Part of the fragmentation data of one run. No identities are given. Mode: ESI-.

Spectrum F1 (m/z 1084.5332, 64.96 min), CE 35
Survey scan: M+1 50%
501.9883: 0.255
536.1205: 0.102
573.1848: 0.065
640.6152: 0.807
778.3070: 0.204
787.4786: 0.209
812.1284: 0.463
827.0347: 0.148
947.4310: 1.000
1011.4087: 0.387
1023.4366: 0.149
1069.9828: 0.286

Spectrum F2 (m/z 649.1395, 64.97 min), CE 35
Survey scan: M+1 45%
272.1262: 0.219
484.3718: 0.083
568.4531: 0.048
605.1321: 1.000
629.2245: 0.051
631.1503: 0.058

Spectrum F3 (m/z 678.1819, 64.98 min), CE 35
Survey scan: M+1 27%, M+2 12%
254.1362: 0.106
272.1843: 0.104
288.2149: 0.080
306.0748: 0.996
435.1639: 0.043
564.2836: 0.219
597.7214: 0.042
598.3606: 1.000
660.1743: 0.201

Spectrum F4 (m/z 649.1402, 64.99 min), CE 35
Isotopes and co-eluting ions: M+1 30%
209.1473: 0.044
254.1009: 0.081
272.2549: 0.184
273.1193: 0.044
306.1077: 0.049
469.3994: 0.054
484.2286: 0.117
484.9542: 0.047
576.5064: 0.071
587.7306: 0.064
605.2780: 1.000
613.3892: 0.068
631.1506: 0.134

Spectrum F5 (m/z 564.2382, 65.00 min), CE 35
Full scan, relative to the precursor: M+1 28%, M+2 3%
254.1796: 0.212
272.1375: 0.292
288.1083: 0.072
306.1984: 1.000
308.2011: 0.063
470.3838: 0.063
522.2141: 0.240
548.3472: 0.083

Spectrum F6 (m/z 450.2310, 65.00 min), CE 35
160.8429: 0.300
201.0950: 0.319
240.1988: 0.231
245.0691: 1.000
245.9266: 0.591
261.2189: 0.261
278.2932: 0.367
288.2518: 0.241
293.2009: 0.176
307.1871: 0.315
321.2430: 0.530
322.0734: 0.825
363.3419: 0.193
372.4110: 0.191
404.1441: 0.911
407.1890: 0.312
412.2130: 0.323
414.3730: 0.223
418.7116: 0.267
431.6632: 0.445
432.3197: 0.373
435.4275: 0.381

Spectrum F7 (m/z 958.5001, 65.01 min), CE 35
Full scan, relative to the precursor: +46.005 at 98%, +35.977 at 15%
453.4858: 0.186
455.4764: 0.229
456.5206: 0.160
523.4211: 0.264
524.5753: 1.000
525.5040: 0.835
526.4781: 0.285
595.4627: 0.140
596.3788: 0.130
597.5295: 0.315
598.4504: 0.130
614.4895: 0.141
615.5754: 0.136
700.2378: 0.099
732.6517: 0.171
733.5987: 0.284
734.4086: 0.374
794.3729: 0.114
895.6621: 0.138
896.6376: 0.244
939.4968: 0.374
940.5704: 0.235

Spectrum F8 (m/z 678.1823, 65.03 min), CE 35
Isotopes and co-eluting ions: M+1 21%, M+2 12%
254.1323: 0.055
272.2126: 0.094
288.1876: 0.055
306.0553: 1.000
371.0610: 0.041
564.2694: 0.142
598.3030: 0.707
659.7006: 0.042
660.3838: 0.141

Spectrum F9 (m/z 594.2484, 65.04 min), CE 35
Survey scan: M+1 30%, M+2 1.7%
179.1417: 0.049
210.0986: 0.061
236.0749: 0.062
254.0849: 0.253
255.1886: 0.073
272.0244: 0.756
273.1056: 0.235
289.3307: 0.057
290.2986: 0.078
321.1705: 1.000
322.1775: 0.811
466.1608: 0.093
499.3721: 0.047
530.8910: 0.050
549.3417: 0.072
550.4891: 0.054
551.3875: 0.066
557.1091: 0.048
576.1784: 0.130
577.2314: 0.158

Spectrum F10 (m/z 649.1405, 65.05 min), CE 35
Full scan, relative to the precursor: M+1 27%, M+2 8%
272.1316: 0.114
605.3582: 1.000
626.3696: 0.073
631.5712: 0.090

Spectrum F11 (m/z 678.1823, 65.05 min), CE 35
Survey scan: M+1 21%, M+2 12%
254.1705: 0.081
255.1100: 0.054
272.0252: 0.073
273.0986: 0.060
288.0770: 0.049
289.3128: 0.061
306.1423: 1.000
307.1122: 0.522
491.3942: 0.051
565.3604: 0.132
598.3051: 0.203
599.2988: 0.867
633.0842: 0.061
635.2455: 0.320
639.8989: 0.063
643.2051: 0.292
660.3267: 0.073
661.1708: 0.291

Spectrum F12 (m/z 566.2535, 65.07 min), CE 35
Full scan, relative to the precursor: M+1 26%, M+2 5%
254.0558: 0.066
272.1881: 0.083
306.1582: 1.000
522.3323: 0.047

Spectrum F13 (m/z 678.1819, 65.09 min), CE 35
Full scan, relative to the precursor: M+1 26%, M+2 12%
254.2146: 0.044
272.0408: 0.046
288.2970: 0.046
306.2350: 1.000
307.2356: 0.215
565.4210: 0.077
598.3642: 0.230
599.2770: 0.417
635.2144: 0.115
643.1188: 0.098
660.2399: 0.056
661.2894: 0.122

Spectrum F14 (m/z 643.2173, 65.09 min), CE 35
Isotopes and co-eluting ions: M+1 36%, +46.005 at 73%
491.2872: 1.000

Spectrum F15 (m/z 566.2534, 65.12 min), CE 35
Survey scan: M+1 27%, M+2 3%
254.1374: 0.097
255.2312: 0.041
272.2121: 0.079
273.1516: 0.048
288.1618: 0.047
289.0473: 0.061
306.0905: 1.000
307.1210: 0.789
549.2321: 0.064

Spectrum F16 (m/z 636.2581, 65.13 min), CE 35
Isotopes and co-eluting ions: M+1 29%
526.3759: 0.076
560.2604: 0.285
586.4218: 0.083
604.2869: 1.000
618.2505: 0.048

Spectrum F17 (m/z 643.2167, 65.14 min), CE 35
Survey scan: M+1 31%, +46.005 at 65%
371.0439: 0.048
491.2354: 1.000
599.3808: 0.052

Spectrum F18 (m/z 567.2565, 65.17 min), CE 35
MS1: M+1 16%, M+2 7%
254.1001: 0.079
255.2089: 0.057
272.1799: 0.083
273.1986: 0.047
288.0432: 0.062
306.1045: 1.000
307.1997: 0.525
549.2225: 0.050

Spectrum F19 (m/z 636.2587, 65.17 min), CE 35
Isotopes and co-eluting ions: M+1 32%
526.2941: 0.049
560.3096: 0.306
586.3234: 0.107
604.2194: 1.000
618.2794: 0.049

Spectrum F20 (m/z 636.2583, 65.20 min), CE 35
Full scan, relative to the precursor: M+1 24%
526.3460: 0.053
560.3755: 0.272
586.4086: 0.115
604.2035: 1.000
618.3154: 0.044

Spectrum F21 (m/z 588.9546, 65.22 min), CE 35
328.1198: 0.099
331.0518: 0.041
481.0444: 1.000

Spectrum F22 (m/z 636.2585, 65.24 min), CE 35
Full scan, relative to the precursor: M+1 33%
527.2208: 0.064
560.3456: 0.079
561.3756: 0.315
587.3524: 0.099
604.3556: 0.250
605.2563: 1.000
619.3263: 0.049

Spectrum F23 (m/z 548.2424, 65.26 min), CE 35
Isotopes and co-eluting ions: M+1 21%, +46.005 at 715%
254.0751: 0.049
275.2379: 0.070
419.1904: 0.076
455.2692: 0.083
470.2068: 0.056
486.3572: 0.056
504.3843: 0.230
530.3636: 1.000

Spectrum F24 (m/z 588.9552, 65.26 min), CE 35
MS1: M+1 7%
328.1580: 0.116
481.0984: 1.000

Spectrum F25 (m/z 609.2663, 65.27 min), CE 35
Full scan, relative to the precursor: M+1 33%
302.3046: 0.092
316.2590: 0.043
390.1873: 0.060
459.1917: 0.085
473.4584: 0.106
491.3124: 0.076
517.3076: 0.344
533.3658: 0.129
577.1292: 1.000
591.2177: 0.058

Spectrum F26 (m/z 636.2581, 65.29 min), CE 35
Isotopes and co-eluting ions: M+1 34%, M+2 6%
527.3656: 0.062
560.4501: 0.131
561.4397: 0.321
587.3887: 0.120
604.2101: 0.360
605.2449: 1.000
619.1036: 0.051

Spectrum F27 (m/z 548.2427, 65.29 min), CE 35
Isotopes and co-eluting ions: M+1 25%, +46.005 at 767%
254.1221: 0.056
272.0706: 0.065
419.3755: 0.127
455.2774: 0.119
470.3838: 0.053
504.3542: 0.302
530.3588: 1.000

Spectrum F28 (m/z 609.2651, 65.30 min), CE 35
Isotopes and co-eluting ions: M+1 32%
302.1786: 0.048
316.2592: 0.042
387.2400: 0.044
388.2465: 0.052
390.3354: 0.050
441.2165: 0.071
459.2922: 0.070
473.3155: 0.192
491.2551: 0.090
517.1762: 0.394
533.2289: 0.101
577.2828: 1.000

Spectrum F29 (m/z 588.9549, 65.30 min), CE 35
328.2585: 0.050
331.0337: 0.087
481.0527: 1.000

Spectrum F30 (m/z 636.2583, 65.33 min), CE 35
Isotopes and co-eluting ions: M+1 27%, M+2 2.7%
527.3740: 0.046
560.3493: 0.085
561.3170: 0.314
587.4122: 0.097
604.2327: 0.226
605.2673: 1.000
619.3632: 0.051

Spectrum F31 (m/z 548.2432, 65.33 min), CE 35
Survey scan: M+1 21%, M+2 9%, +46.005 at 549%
254.0758: 0.052
272.0845: 0.082
275.2163: 0.052
419.3787: 0.106
455.2766: 0.117
486.3876: 0.089
504.3987: 0.326
512.0861: 0.054
530.3047: 1.000

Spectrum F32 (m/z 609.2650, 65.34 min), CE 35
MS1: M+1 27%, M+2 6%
302.2567: 0.093
390.3297: 0.053
473.2643: 0.049
491.2446: 0.078
515.2232: 0.049
517.1671: 0.250
533.2664: 0.052
577.2078: 1.000
590.4167: 0.049
591.5875: 0.042

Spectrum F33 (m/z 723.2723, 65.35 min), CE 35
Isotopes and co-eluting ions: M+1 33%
230.8967: 0.207
275.2476: 0.181
284.2262: 0.079
300.1943: 0.101
318.0831: 0.304
369.3110: 0.605
385.2085: 0.105
403.2244: 0.358
413.3609: 0.142
429.2284: 0.363
447.2823: 1.000
473.3285: 0.092
550.2266: 0.078
594.1603: 0.355
601.3315: 0.109
627.2639: 0.085
645.3055: 0.091
679.1478: 0.183
687.3762: 0.090
689.3101: 0.888
704.4784: 0.125
705.2576: 0.898

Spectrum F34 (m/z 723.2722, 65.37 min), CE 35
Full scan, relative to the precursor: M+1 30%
231.2368: 0.113
266.2396: 0.054
275.3151: 0.218
300.2297: 0.086
307.2410: 0.136
318.0607: 0.237
325.9932: 0.150
351.1314: 0.075
369.2322: 0.193
385.1088: 0.056
413.3896: 0.056
429.2022: 0.368
447.1918: 1.000
473.3777: 0.083
601.2140: 0.078
645.5936: 0.113
661.3796: 0.190
679.1492: 0.305
686.8463: 0.069
689.2350: 0.692
704.1753: 0.104
705.3712: 0.869

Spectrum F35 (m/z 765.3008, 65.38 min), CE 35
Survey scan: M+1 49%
489.2997: 0.114
507.2349: 1.000

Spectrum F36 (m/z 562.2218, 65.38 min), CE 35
185.0527: 0.071
254.0977: 0.144
269.1999: 0.740
272.0738: 0.274
288.0858: 0.081
289.2537: 0.135
304.3290: 0.061
306.1278: 1.000
311.1525: 0.107
392.3524: 0.050
404.3822: 0.070
416.1565: 0.056
431.2758: 0.319
443.4340: 0.096
444.2105: 0.170
472.4410: 0.055
478.2371: 0.052
510.2335: 0.054
517.3364: 0.096
518.5029: 0.238
543.3879: 0.051
544.3313: 0.286

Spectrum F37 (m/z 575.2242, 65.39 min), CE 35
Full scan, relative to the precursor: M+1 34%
241.0717: 0.062
253.0069: 0.052
273.3179: 0.050
357.0175: 0.066
367.8812: 0.042
371.1161: 0.068
393.3992: 0.048
401.3006: 1.000
408.0864: 0.059
446.2644: 0.091
457.2629: 0.327
487.2755: 0.052
513.3458: 0.068
531.1143: 0.180
533.4053: 0.046
556.9470: 0.265
557.5549: 0.146

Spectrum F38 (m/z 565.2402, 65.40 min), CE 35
179.0943: 0.182
253.0247: 0.359
254.0469: 0.832
255.2318: 0.268
269.1138: 0.264
271.1456: 0.194
272.2346: 0.954
273.1348: 0.362
289.0267: 0.160
306.1258: 1.000
307.1636: 0.883
369.2716: 0.149
435.1748: 0.196
469.3820: 0.455
477.1301: 0.141
493.2349: 0.156
505.1800: 0.438
519.3049: 0.158
520.3146: 0.129
521.3068: 0.740
545.4211: 0.289
547.3057: 0.460

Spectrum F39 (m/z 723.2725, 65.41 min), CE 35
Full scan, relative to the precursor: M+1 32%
231.1525: 0.210
275.2951: 0.070
300.1324: 0.069
318.1207: 0.155
325.0857: 0.095
351.3287: 0.154
369.1610: 0.240
395.3282: 0.074
403.3636: 0.137
413.1215: 0.155
429.1603: 0.316
447.2224: 0.791
473.3983: 0.102
601.5583: 0.071
627.3269: 0.122
645.4258: 0.127
671.2545: 0.162
679.3353: 0.189
688.8681: 0.176
689.4816: 0.797
704.0814: 0.079
705.3269: 1.000

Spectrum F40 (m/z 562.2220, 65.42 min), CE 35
254.0606: 0.047
269.1713: 0.364
272.0837: 0.074
291.1840: 0.077
306.1156: 1.000
340.1661: 0.041
397.3232: 0.049
431.3218: 0.107
444.1972: 0.042
466.1072: 0.068
473.2620: 0.041
484.2943: 0.050
502.3492: 0.071
510.3498: 0.067
518.1783: 0.107
544.3057: 0.203

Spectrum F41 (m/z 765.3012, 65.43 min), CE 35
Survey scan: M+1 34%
489.1464: 0.088
507.2192: 1.000

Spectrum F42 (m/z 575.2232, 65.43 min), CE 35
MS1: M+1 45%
226.0684: 0.060
281.2217: 0.095
309.9180: 0.058
320.7025: 0.067
394.7889: 0.045
401.2967: 1.000
413.4742: 0.433
431.1016: 0.056
445.5471: 0.115
457.0539: 0.106
469.1955: 0.042
477.4250: 0.093
497.3331: 0.068
499.8995: 0.096
502.1839: 0.069
513.4643: 0.075
515.0919: 0.072
529.0085: 0.270
531.2870: 0.086
537.2544: 0.118
557.6293: 0.232
559.6022: 0.132

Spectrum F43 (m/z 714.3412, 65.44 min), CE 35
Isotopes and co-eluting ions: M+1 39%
271.9576: 0.202
306.1279: 1.000
389.1065: 0.074
441.3875: 0.186
677.8255: 0.053
696.1414: 0.124

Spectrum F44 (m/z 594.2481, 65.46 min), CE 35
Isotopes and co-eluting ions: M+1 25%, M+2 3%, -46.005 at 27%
179.0938: 0.081
254.0937: 0.150
272.1837: 0.448
321.2588: 1.000
465.2564: 0.055
550.3064: 0.108
576.2318: 0.240

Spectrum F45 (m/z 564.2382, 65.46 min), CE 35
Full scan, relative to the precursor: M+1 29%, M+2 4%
179.0517: 0.135
210.0868: 0.210
254.0755: 0.841
269.0563: 0.360
270.0891: 0.435
272.1835: 1.000
288.1681: 0.102
291.2310: 0.167
306.1725: 0.857
307.1602: 0.096
308.0887: 0.108
417.2888: 0.065
432.2074: 0.103
435.3578: 0.136
520.2541: 0.071
546.2275: 0.462

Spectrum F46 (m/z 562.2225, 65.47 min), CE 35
254.1846: 0.119
269.1005: 0.401
272.0851: 0.121
288.3082: 0.061
306.1780: 1.000
357.3456: 0.045
358.3738: 0.040
427.3990: 0.046
431.1516: 0.160
441.2357: 0.041
443.3663: 0.043
444.1822: 0.061
448.4316: 0.048
466.4344: 0.082
484.3404: 0.045
502.2328: 0.107
518.2172: 0.109
528.0067: 0.088
528.6293: 0.056
544.1273: 0.383

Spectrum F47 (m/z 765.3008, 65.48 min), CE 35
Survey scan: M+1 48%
473.3481: 0.067
489.1976: 0.131
507.2778: 1.000

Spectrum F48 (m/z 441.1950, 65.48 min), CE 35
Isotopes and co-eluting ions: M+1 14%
157.2024: 0.066
177.1436: 0.052
193.1036: 0.282
195.2064: 0.121
219.1602: 0.307
225.0768: 0.056
235.2287: 0.051
237.2298: 0.058
245.2613: 0.126
253.1844: 1.000
265.1956: 0.046
275.2013: 0.048
277.3097: 0.101
279.0967: 0.041
293.2162: 0.807
311.1841: 0.821
319.2277: 0.074
323.1855: 0.130
329.4003: 0.056
381.2320: 0.393
399.2169: 0.682
422.9515: 0.105

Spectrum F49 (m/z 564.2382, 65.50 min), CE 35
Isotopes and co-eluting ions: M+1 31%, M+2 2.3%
179.0622: 0.103
210.0338: 0.099
254.1427: 0.518
269.1317: 0.224
270.0679: 0.338
272.1825: 1.000
291.2782: 0.135
306.1243: 0.518
307.1699: 0.069
308.0998: 0.075
420.3137: 0.050
432.2431: 0.053
435.3090: 0.136
520.1704: 0.042
546.3372: 0.302

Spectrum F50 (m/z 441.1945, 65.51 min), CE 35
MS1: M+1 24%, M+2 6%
157.0364: 0.069
177.1435: 0.053
193.1434: 0.163
195.0410: 0.084
219.1290: 0.262
249.1290: 0.041
253.2029: 1.000
259.1970: 0.216
275.1134: 0.061
277.3474: 0.146
279.2455: 0.043
285.2333: 0.049
293.2421: 0.682
311.2511: 0.707
323.2214: 0.062
381.2030: 0.496
395.2924: 0.045
397.1753: 0.076
399.1274: 0.538
422.9931: 0.068

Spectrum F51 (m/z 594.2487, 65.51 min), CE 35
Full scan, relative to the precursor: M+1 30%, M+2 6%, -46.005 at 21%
179.0401: 0.046
210.0659: 0.089
254.1441: 0.452
272.1953: 1.000
306.1557: 0.144
321.3171: 0.822
465.3730: 0.096
550.3651: 0.232
558.3369: 0.041
576.2861: 0.356

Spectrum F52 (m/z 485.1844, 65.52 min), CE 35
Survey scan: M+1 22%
221.0018: 0.164
280.3069: 0.172
341.0500: 0.158
351.2458: 0.402
398.7107: 0.168
399.3194: 0.624
405.2704: 0.146
413.2101: 0.426
421.2159: 0.146
422.1703: 0.359
424.1573: 0.180
425.3112: 0.199
427.3568: 0.150
439.1974: 0.321
440.4079: 0.239
441.1412: 0.865
446.4919: 0.248
449.2508: 0.536
453.3885: 0.280
455.3149: 0.194
467.2869: 1.000
470.7380: 0.194

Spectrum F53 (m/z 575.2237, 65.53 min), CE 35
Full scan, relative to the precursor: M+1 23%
401.2544: 1.000
413.3380: 0.106
431.2862: 0.044
457.1998: 0.100
479.4159: 0.053
495.5932: 0.042
499.4787: 0.047
528.6891: 0.045
531.5912: 0.047
557.9153: 0.109

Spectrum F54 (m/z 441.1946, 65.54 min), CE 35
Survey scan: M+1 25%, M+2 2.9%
157.1443: 0.102
193.1064: 0.232
195.1625: 0.113
219.1342: 0.187
221.1182: 0.053
235.1412: 0.086
245.2115: 0.056
253.2079: 1.000
259.1360: 0.243
265.2300: 0.043
277.1671: 0.163
279.2612: 0.058
289.1880: 0.048
293.2328: 0.606
303.1876: 0.041
311.2673: 0.757
323.1631: 0.063
381.1795: 0.555
395.3366: 0.045
399.2701: 0.656
423.0346: 0.047

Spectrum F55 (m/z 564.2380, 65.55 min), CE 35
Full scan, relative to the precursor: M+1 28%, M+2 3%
178.9939: 0.113
210.1283: 0.094
254.0168: 0.721
269.0127: 0.196
270.2352: 0.253
272.1456: 1.000
291.2491: 0.108
306.1309: 0.295
308.2081: 0.052
420.2946: 0.052
432.3130: 0.080
435.2584: 0.123
519.9606: 0.068
545.2012: 0.054
546.2926: 0.436

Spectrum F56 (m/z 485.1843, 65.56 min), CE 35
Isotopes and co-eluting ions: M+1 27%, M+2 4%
273.0175: 0.090
280.3213: 0.159
337.0020: 0.081
340.1318: 0.091
346.3543: 0.097
347.2932: 0.095
358.6720: 0.083
371.4399: 0.089
388.8936: 0.203
398.2090: 0.129
399.2705: 0.200
422.4225: 0.117
427.4080: 0.134
437.3511: 0.097
439.7510: 0.189
441.2210: 1.000
448.3860: 0.306
449.3665: 0.085
452.4369: 0.077
458.6748: 0.077
467.4042: 0.332
469.5447: 0.164

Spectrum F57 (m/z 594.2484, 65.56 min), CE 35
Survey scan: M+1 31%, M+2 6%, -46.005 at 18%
179.0460: 0.062
210.1693: 0.078
236.0696: 0.065
254.1208: 0.510
272.1605: 1.000
321.2764: 0.613
465.3787: 0.069
550.3508: 0.072
576.2748: 0.377

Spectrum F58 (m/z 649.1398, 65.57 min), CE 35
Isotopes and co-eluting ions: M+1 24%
271.9944: 0.056
503.1553: 0.042
545.2937: 0.052
585.3994: 0.062
586.5847: 0.073
603.1038: 0.085
605.2935: 1.000
617.7635: 0.070
630.3574: 0.062

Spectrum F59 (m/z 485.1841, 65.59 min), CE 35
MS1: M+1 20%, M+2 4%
225.1042: 0.180
253.2899: 0.097
256.3172: 0.166
279.9814: 0.259
356.1245: 0.139
395.0706: 0.107
397.2910: 0.109
398.2430: 0.100
399.4917: 0.096
407.4361: 0.097
422.8766: 0.135
431.2219: 0.130
439.5047: 0.226
440.4965: 0.397
441.2903: 1.000
446.2589: 0.119
448.2247: 0.205
449.2137: 0.153
465.4250: 0.106
466.4201: 0.249
467.4632: 0.354
469.6588: 0.233

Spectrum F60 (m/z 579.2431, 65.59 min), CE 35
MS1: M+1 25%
286.8517: 0.051
305.1832: 0.047
419.9987: 0.048
435.3120: 0.052
438.2021: 0.048
451.0374: 0.047
483.1323: 0.048
517.3441: 0.061
533.3968: 0.124
535.2853: 1.000
542.3644: 0.046
559.9146: 0.054
561.1151: 0.132
562.3230: 0.060

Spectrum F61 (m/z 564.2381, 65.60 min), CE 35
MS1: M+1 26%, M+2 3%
179.0140: 0.093
210.0552: 0.109
253.1087: 0.081
254.1241: 0.484
255.0695: 0.177
269.0545: 0.063
270.1637: 0.097
272.0639: 1.000
273.0734: 0.258
291.2264: 0.069
292.2512: 0.057
306.0646: 0.088
307.1672: 0.197
433.1331: 0.048
435.2197: 0.107
436.2599: 0.104
469.4070: 0.131
505.2809: 0.157
521.4245: 0.196
527.4553: 0.042
546.4499: 0.133
547.3871: 0.372

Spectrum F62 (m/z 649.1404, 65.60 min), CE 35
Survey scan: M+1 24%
272.2055: 0.068
458.4060: 0.041
485.3179: 0.049
547.1416: 0.061
551.7781: 0.045
575.6108: 0.050
589.3727: 0.055
602.4675: 0.044
603.4034: 0.079
604.7346: 0.145
605.3565: 1.000
630.3571: 0.146
631.0006: 0.066

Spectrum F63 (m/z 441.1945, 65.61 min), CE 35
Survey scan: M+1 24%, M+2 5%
193.1476: 0.186
195.1109: 0.100
196.2070: 0.088
219.2175: 0.289
220.1921: 0.150
221.1435: 0.088
253.1228: 1.000
254.2220: 0.520
259.2025: 0.149
260.3028: 0.097
277.2018: 0.130
278.2999: 0.133
285.2325: 0.075
293.2783: 0.543
294.2756: 0.477
311.1566: 0.758
312.2217: 0.510
381.2398: 0.429
382.2149: 0.329
399.0656: 0.507
400.1438: 0.568
406.1534: 0.088

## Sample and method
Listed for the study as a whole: Petroselinum crispum, blank sample
Acquired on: LTQ-FT (Thermo Fisher Scientific)
This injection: treatment: cultivation shelf grown; tissue: root; cultivar: Paramount
Project: LC-MS analysis of parsley
Accession: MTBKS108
